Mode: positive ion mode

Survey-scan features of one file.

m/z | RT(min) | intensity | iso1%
588.508 | 4.20 | 3.9e4 | -
682.256 | 4.20 | 3.7e4 | 103
586.799 | 4.20 | 3.5e4 | -
587.095 | 4.20 | 3.2e4 | -
593.100 | 4.20 | 3.2e4 | -
587.951 | 4.20 | 3.0e4 | -
815.501 | 4.20 | 2.9e4 | -
595.218 | 4.20 | 2.7e4 | -
604.349 | 4.20 | 2.5e4 | -
814.307 | 4.20 | 2.4e4 | -
590.801 | 4.20 | 2.4e4 | -
824.307 | 4.20 | 2.4e4 | -
593.248 | 4.20 | 2.4e4 | -
814.504 | 4.20 | 2.4e4 | -
824.509 | 4.20 | 2.3e4 | -
597.497 | 4.20 | 2.2e4 | -
586.639 | 4.20 | 2.1e4 | -
596.496 | 4.20 | 2.0e4 | -
686.901 | 4.20 | 1.9e4 | -
595.074 | 4.20 | 1.8e4 | -
599.812 | 4.20 | 1.8e4 | -
592.495 | 4.20 | 1.8e4 | -
594.799 | 4.21 | 5.4e4 | -
689.757 | 4.21 | 5.1e4 | 60
600.231 | 4.21 | 4.7e4 | -
600.803 | 4.21 | 4.4e4 | 44
697.265 | 4.21 | 4.0e4 | 50
600.661 | 4.21 | 3.6e4 | -
599.952 | 4.21 | 3.5e4 | -
606.381 | 4.21 | 3.5e4 | -
689.109 | 4.21 | 3.4e4 | -
600.373 | 4.21 | 3.3e4 | -
697.928 | 4.21 | 2.7e4 | 75
605.960 | 4.21 | 2.7e4 | -
589.074 | 4.21 | 2.6e4 | -
696.267 | 4.21 | 2.6e4 | -
704.615 | 4.21 | 2.5e4 | -
832.907 | 4.21 | 2.5e4 | -
605.818 | 4.21 | 2.5e4 | -
599.670 | 4.21 | 2.4e4 | -
595.492 | 4.21 | 2.4e4 | -
595.357 | 4.21 | 2.4e4 | -
696.610 | 4.21 | 2.3e4 | -
605.673 | 4.21 | 2.2e4 | -
681.932 | 4.21 | 2.0e4 | -
598.498 | 4.21 | 2.0e4 | -
823.311 | 4.21 | 2.0e4 | -
824.100 | 4.21 | 2.0e4 | -
599.526 | 4.21 | 1.8e4 | -
599.379 | 4.21 | 1.8e4 | -
601.225 | 4.21 | 1.6e4 | -
604.500 | 4.21 | 1.6e4 | -
701.405 | 4.21 | 1.5e4 | -
834.099 | 4.21 | 1.5e4 | -
607.089 | 4.21 | 3.4e4 | -
697.095 | 4.21 | 3.2e4 | -
601.083 | 4.21 | 3.2e4 | -
613.378 | 4.21 | 3.0e4 | -
601.646 | 4.21 | 2.7e4 | -
696.437 | 4.21 | 2.6e4 | -
601.498 | 4.21 | 2.5e4 | -
606.946 | 4.21 | 2.5e4 | -
606.809 | 4.21 | 2.4e4 | -
704.771 | 4.21 | 2.2e4 | 101
607.371 | 4.21 | 2.1e4 | -
833.110 | 4.21 | 2.0e4 | -
607.502 | 4.21 | 1.9e4 | -
703.615 | 4.21 | 1.8e4 | -
840.721 | 4.21 | 1.7e4 | -
841.713 | 4.21 | 1.7e4 | -
608.084 | 4.21 | 1.7e4 | -
840.921 | 4.21 | 1.7e4 | -
610.355 | 4.21 | 1.7e4 | -
712.603 | 4.21 | 1.6e4 | 96
711.125 | 4.21 | 1.5e4 | -
471.182 | 4.21 | 1.4e4 | -
255.945 | 4.21 | 1.2e4 | -
612.812 | 4.22 | 4.0e4 | -
612.668 | 4.22 | 3.8e4 | -
612.963 | 4.22 | 2.8e4 | -
618.960 | 4.22 | 2.7e4 | 63
613.665 | 4.22 | 2.5e4 | -
619.664 | 4.22 | 2.4e4 | -
711.772 | 4.22 | 2.4e4 | -
611.964 | 4.22 | 2.2e4 | -
607.937 | 4.22 | 2.1e4 | -
607.794 | 4.22 | 2.0e4 | -
618.817 | 4.22 | 2.0e4 | -
607.655 | 4.22 | 2.0e4 | -
612.112 | 4.22 | 1.9e4 | -
619.241 | 4.22 | 1.9e4 | -
612.262 | 4.22 | 1.6e4 | -
613.112 | 4.22 | 1.6e4 | -
850.521 | 4.22 | 1.4e4 | -
711.612 | 4.22 | 1.4e4 | 165
618.267 | 4.22 | 1.3e4 | -
615.962 | 4.22 | 1.3e4 | -
718.449 | 4.22 | 1.3e4 | 80
704.930 | 4.22 | 1.2e4 | 181
849.523 | 4.22 | 1.2e4 | -
628.666 | 4.22 | 1.2e4 | -
620.360 | 4.22 | 1.2e4 | -
718.627 | 4.22 | 1.1e4 | -
850.917 | 4.22 | 1.0e4 | -
635.370 | 4.22 | 1.0e4 | -
851.511 | 4.22 | 9.2e3 | -
626.514 | 4.22 | 8.4e3 | -
619.102 | 4.23 | 2.5e4 | -
619.817 | 4.23 | 2.2e4 | -
719.279 | 4.23 | 2.0e4 | -
631.540 | 4.23 | 1.9e4 | -
620.513 | 4.23 | 1.6e4 | -
625.952 | 4.23 | 1.6e4 | -
624.684 | 4.23 | 1.6e4 | -
719.108 | 4.23 | 1.5e4 | 76
626.238 | 4.23 | 1.5e4 | -
616.512 | 4.23 | 1.5e4 | -
624.825 | 4.23 | 1.4e4 | -
727.441 | 4.23 | 1.4e4 | -
624.541 | 4.23 | 1.4e4 | -
625.121 | 4.23 | 1.3e4 | -
720.108 | 4.23 | 1.3e4 | -
625.669 | 4.23 | 1.3e4 | -
626.665 | 4.23 | 1.2e4 | -
719.937 | 4.23 | 1.2e4 | -
624.973 | 4.23 | 1.2e4 | -
622.814 | 4.23 | 1.1e4 | -
610.652 | 4.23 | 1.1e4 | -
859.524 | 4.23 | 1.0e4 | -
631.123 | 4.23 | 8.5e3 | -
631.675 | 4.23 | 1.9e4 | -
625.820 | 4.23 | 1.8e4 | -
625.247 | 4.23 | 1.7e4 | -
631.824 | 4.23 | 1.7e4 | -
726.445 | 4.23 | 1.6e4 | -
626.096 | 4.23 | 1.6e4 | -
638.537 | 4.23 | 1.3e4 | -
631.390 | 4.23 | 1.3e4 | -
726.283 | 4.23 | 1.2e4 | 105
630.975 | 4.23 | 1.2e4 | -
733.788 | 4.23 | 1.1e4 | -
638.402 | 4.23 | 1.1e4 | -
733.136 | 4.23 | 8.1e3 | -
639.239 | 4.23 | 7.3e3 | -
877.133 | 4.23 | 6.6e3 | -
733.952 | 4.24 | 1.1e4 | -
638.112 | 4.24 | 1.0e4 | -
741.124 | 4.24 | 8.8e3 | 119
637.128 | 4.24 | 8.6e3 | -
560.481 | 4.24 | 7.2e3 | -
272.936 | 4.24 | 9.3e3 | -
644.403 | 4.24 | 9.1e3 | -
644.828 | 4.24 | 8.3e3 | -
644.965 | 4.24 | 8.2e3 | -
649.986 | 4.24 | 7.5e3 | -
649.837 | 4.24 | 5.7e3 | -
572.235 | 4.24 | 5.4e3 | -
198.941 | 4.25 | 6.2e3 | -
177.952 | 4.25 | 5.3e3 | -
455.288 | 4.25 | 1.5e4 | 32
657.401 | 4.25 | 5.7e3 | -
247.244 | 4.26 | 1.8e4 | -
479.143 | 4.27 | 3.1e4 | 19
272.933 | 4.27 | 8.2e3 | -
470.134 | 4.27 | 6.2e3 | -
439.162 | 4.27 | 5.7e3 | -
851.871 | 4.27 | 5.7e3 | -
929.226 | 4.28 | 8.3e3 | -
472.135 | 4.28 | 5.7e3 | -
429.241 | 4.28 | 7.2e3 | -
202.216 | 4.29 | 1.0e4 | -
398.341 | 4.29 | 6.5e3 | -
290.074 | 4.29 | 9.6e3 | -
261.110 | 4.32 | 4.7e4 | -
353.226 | 4.32 | 8.1e3 | 25
262.239 | 4.34 | 1.3e4 | -
199.182 | 4.35 | 2.6e4 | -
738.434 | 4.36 | 5.9e3 | -
237.002 | 4.36 | 5.5e3 | -
558.361 | 4.36 | 4.1e4 | 27
412.284 | 4.38 | 3.8e4 | 27
430.296 | 4.38 | 2.8e4 | 28
252.636 | 4.38 | 1.8e4 | -
504.263 | 4.38 | 1.3e4 | -
488.296 | 4.38 | 1.1e4 | -
414.298 | 4.38 | 5.9e3 | -
246.151 | 4.40 | 1.7e4 | 17
236.999 | 4.40 | 5.5e3 | -
160.987 | 4.41 | 8.9e3 | -
216.098 | 4.41 | 6.5e3 | -
237.002 | 4.42 | 5.7e3 | -
272.933 | 4.44 | 9.1e3 | -
141.958 | 4.46 | 5.5e3 | -
128.019 | 4.48 | 1.1e4 | -
279.094 | 4.51 | 5.9e4 | 18
298.043 | 4.51 | 4.8e4 | -
316.054 | 4.51 | 1.7e4 | -
198.940 | 4.51 | 1.7e4 | -
188.919 | 4.51 | 1.5e4 | -
318.877 | 4.51 | 1.3e4 | -
231.907 | 4.51 | 1.0e4 | -
143.997 | 4.53 | 3.3e4 | -
272.936 | 4.55 | 9.0e3 | -
557.220 | 4.56 | 9.6e3 | 34
287.173 | 4.60 | 8.7e3 | 16
218.151 | 4.60 | 6.4e3 | -
367.136 | 4.62 | 6.7e3 | -
250.177 | 4.64 | 1.6e4 | -
279.092 | 4.67 | 1.1e4 | -
272.936 | 4.68 | 9.3e3 | -
271.184 | 4.70 | 1.1e4 | -
271.188 | 4.70 | 1.2e4 | -
247.176 | 4.71 | 5.7e3 | -
225.195 | 4.71 | 4.3e4 | -
223.063 | 4.72 | 1.7e4 | -
225.044 | 4.72 | 6.0e3 | -
325.026 | 4.72 | 7.5e3 | -
292.150 | 4.73 | 1.9e4 | -
292.153 | 4.73 | 2.1e4 | 14
165.046 | 4.74 | 7.0e3 | -
158.027 | 4.76 | 3.0e4 | -
218.148 | 4.76 | 5.4e3 | -
156.041 | 4.76 | 9.8e3 | -
272.933 | 4.77 | 9.2e3 | -
236.999 | 4.77 | 6.1e3 | -
126.993 | 4.81 | 5.7e3 | -
255.942 | 4.81 | 1.3e4 | -
353.157 | 4.83 | 9.5e3 | -
244.638 | 4.83 | 5.2e3 | -
355.263 | 4.83 | 3.1e4 | 24
373.273 | 4.83 | 1.1e4 | 26
167.549 | 4.83 | 5.7e3 | -
130.966 | 4.84 | 3.1e4 | -
309.132 | 4.86 | 2.7e4 | -
365.274 | 4.86 | 5.9e3 | -
126.990 | 4.86 | 5.3e3 | -
142.977 | 4.87 | 3.9e4 | -
218.151 | 4.87 | 6.3e3 | -
272.936 | 4.89 | 9.0e3 | -
299.183 | 4.90 | 3.5e4 | 14
472.302 | 4.90 | 6.3e3 | 28
414.299 | 4.91 | 4.7e4 | 26
488.267 | 4.91 | 7.0e3 | 27
230.246 | 4.92 | 4.5e4 | 16
208.943 | 4.93 | 7.3e3 | -
288.291 | 4.93 | 6.6e3 | -
147.035 | 4.94 | 5.5e3 | -
139.017 | 4.95 | 6.1e3 | -
344.219 | 4.97 | 6.1e3 | -
288.287 | 4.97 | 1.0e4 | 20
97.992 | 4.98 | 4.7e4 | -
385.305 | 4.98 | 6.2e3 | -
185.114 | 5.00 | 8.0e3 | -
128.951 | 5.01 | 1.6e4 | -
298.043 | 5.01 | 5.2e4 | -
241.978 | 5.01 | 2.5e4 | -
188.918 | 5.01 | 1.6e4 | -
316.052 | 5.01 | 1.5e4 | -
318.876 | 5.01 | 1.5e4 | -
101.950 | 5.01 | 1.3e4 | -
316.927 | 5.01 | 8.0e3 | -
273.953 | 5.01 | 7.8e3 | -
100.111 | 5.01 | 5.9e3 | -
214.090 | 5.02 | 5.2e4 | -
414.300 | 5.02 | 3.8e4 | 28
167.013 | 5.02 | 1.8e4 | -
158.961 | 5.02 | 1.2e4 | -
472.300 | 5.02 | 6.1e3 | 28
432.309 | 5.02 | 6.0e3 | 30
272.260 | 5.02 | 9.3e3 | -
488.266 | 5.02 | 6.8e3 | -
126.990 | 5.02 | 5.9e3 | -
254.246 | 5.03 | 6.6e3 | -
123.040 | 5.05 | 1.5e4 | -
255.945 | 5.05 | 1.3e4 | -
126.994 | 5.05 | 6.1e3 | -
201.239 | 5.05 | 7.5e3 | -
236.999 | 5.05 | 5.8e3 | -
200.237 | 5.06 | 6.0e4 | 14
272.933 | 5.06 | 1.0e4 | -
288.291 | 5.08 | 3.8e4 | 18
443.230 | 5.08 | 6.9e3 | 33
110.008 | 5.09 | 1.8e4 | -
491.228 | 5.11 | 5.4e4 | 23
215.158 | 5.11 | 4.8e4 | -
535.205 | 5.11 | 2.4e4 | 23
318.106 | 5.11 | 1.3e4 | 17
391.193 | 5.11 | 8.3e3 | -
82.014 | 5.11 | 7.0e3 | -
237.002 | 5.14 | 5.8e3 | -
214.252 | 5.14 | 2.4e4 | -
254.246 | 5.14 | 1.7e4 | 20
184.002 | 5.14 | 1.4e4 | -
126.990 | 5.14 | 5.8e3 | -
348.988 | 5.16 | 8.6e3 | -
350.987 | 5.16 | 7.5e3 | -
177.951 | 5.16 | 5.1e3 | -
256.299 | 5.18 | 7.9e3 | -
327.178 | 5.18 | 5.5e3 | -
272.936 | 5.19 | 9.1e3 | -
228.267 | 5.20 | 1.0e4 | 17
231.253 | 5.21 | 5.4e3 | -
230.246 | 5.21 | 3.2e4 | 14
344.280 | 5.22 | 1.1e4 | -
239.966 | 5.23 | 9.9e3 | -
147.035 | 5.24 | 5.4e3 | -
238.216 | 5.27 | 6.4e3 | -
839.661 | 5.27 | 5.9e3 | -
839.464 | 5.28 | 7.9e3 | -
839.264 | 5.28 | 6.1e3 | -
358.216 | 5.28 | 1.1e4 | 36
218.151 | 5.30 | 6.0e3 | -
272.933 | 5.31 | 9.4e3 | -
280.263 | 5.32 | 5.0e4 | 18
298.273 | 5.32 | 7.4e3 | -
387.323 | 5.32 | 5.5e4 | 18
174.127 | 5.32 | 2.4e4 | 14
324.236 | 5.33 | 1.2e4 | 21
236.999 | 5.35 | 5.6e3 | -
372.230 | 5.35 | 9.1e3 | 29
372.235 | 5.36 | 8.4e3 | 31
218.151 | 5.36 | 5.8e3 | -
134.117 | 5.36 | 6.2e3 | -
255.942 | 5.37 | 1.3e4 | -
126.994 | 5.38 | 5.7e3 | -
272.933 | 5.40 | 9.2e3 | -
358.295 | 5.40 | 5.4e3 | -
437.193 | 5.41 | 2.3e4 | 25
453.166 | 5.41 | 7.8e3 | 31
415.210 | 5.42 | 7.6e3 | 28
429.370 | 5.43 | 2.5e4 | 25
268.264 | 5.43 | 8.5e3 | -
346.198 | 5.44 | 1.8e4 | 18
459.465 | 5.45 | 3.8e4 | 7
159.076 | 5.45 | 9.7e3 | -
307.126 | 5.45 | 9.1e3 | 19
325.137 | 5.45 | 8.8e3 | 16
482.322 | 5.45 | 7.6e3 | 25
459.632 | 5.45 | 6.2e3 | -
521.214 | 5.45 | 5.5e3 | -
238.109 | 5.45 | 3.3e4 | 26
230.122 | 5.45 | 6.4e3 | 41
61.008 | 5.46 | 7.6e3 | -
370.294 | 5.47 | 9.4e3 | 23
337.234 | 5.49 | 7.1e3 | 18
218.151 | 5.49 | 5.2e3 | -
302.305 | 5.49 | 4.2e4 | 17
468.307 | 5.50 | 1.2e4 | 24
293.208 | 5.50 | 7.5e3 | 19
236.999 | 5.50 | 5.2e3 | -
457.232 | 5.51 | 7.1e3 | 30
279.095 | 5.51 | 5.5e4 | -
88.951 | 5.51 | 2.5e4 | -
188.919 | 5.51 | 1.5e4 | -
318.875 | 5.51 | 1.3e4 | -
316.052 | 5.51 | 1.2e4 | -
273.955 | 5.51 | 6.8e3 | -
77.037 | 5.51 | 5.3e3 | -
100.111 | 5.51 | 5.3e3 | -
539.208 | 5.52 | 1.2e4 | 25
318.300 | 5.52 | 1.8e4 | 22
255.945 | 5.52 | 1.4e4 | -
605.549 | 5.52 | 6.4e3 | -
413.072 | 5.52 | 5.5e3 | -
272.936 | 5.53 | 8.5e3 | -
357.278 | 5.53 | 6.3e3 | 26
531.266 | 5.53 | 6.0e3 | 30
218.151 | 5.54 | 5.2e3 | -
272.933 | 5.54 | 9.0e3 | -
272.200 | 5.55 | 1.5e4 | -
255.942 | 5.57 | 1.2e4 | -
288.197 | 5.57 | 1.3e4 | 21
455.383 | 5.58 | 9.9e3 | 30
199.189 | 5.58 | 6.0e3 | -
282.903 | 5.58 | 5.2e3 | -
272.936 | 5.59 | 8.5e3 | -
426.263 | 5.60 | 9.6e3 | -
382.313 | 5.61 | 1.5e4 | 19
175.133 | 5.61 | 7.6e3 | -
490.291 | 5.62 | 1.6e4 | 23
149.058 | 5.62 | 7.0e3 | -
262.637 | 5.62 | 6.7e3 | -
282.277 | 5.62 | 5.9e3 | -
321.129 | 5.62 | 5.2e3 | -
104.106 | 5.62 | 3.9e4 | 5
253.629 | 5.62 | 3.6e4 | -
295.607 | 5.62 | 6.0e3 | 30
321.133 | 5.62 | 5.6e3 | -
468.531 | 5.62 | 5.3e3 | -
469.311 | 5.63 | 3.7e4 | 15
112.978 | 5.63 | 1.6e4 | -
357.278 | 5.64 | 7.7e3 | 26
263.201 | 5.64 | 1.9e4 | 17
518.323 | 5.67 | 1.2e4 | 28
228.270 | 5.68 | 3.1e4 | -
266.641 | 5.69 | 7.2e3 | -
542.322 | 5.69 | 6.7e3 | 36
255.942 | 5.70 | 1.3e4 | -
284.292 | 5.71 | 2.8e4 | -
300.288 | 5.71 | 4.6e4 | 20
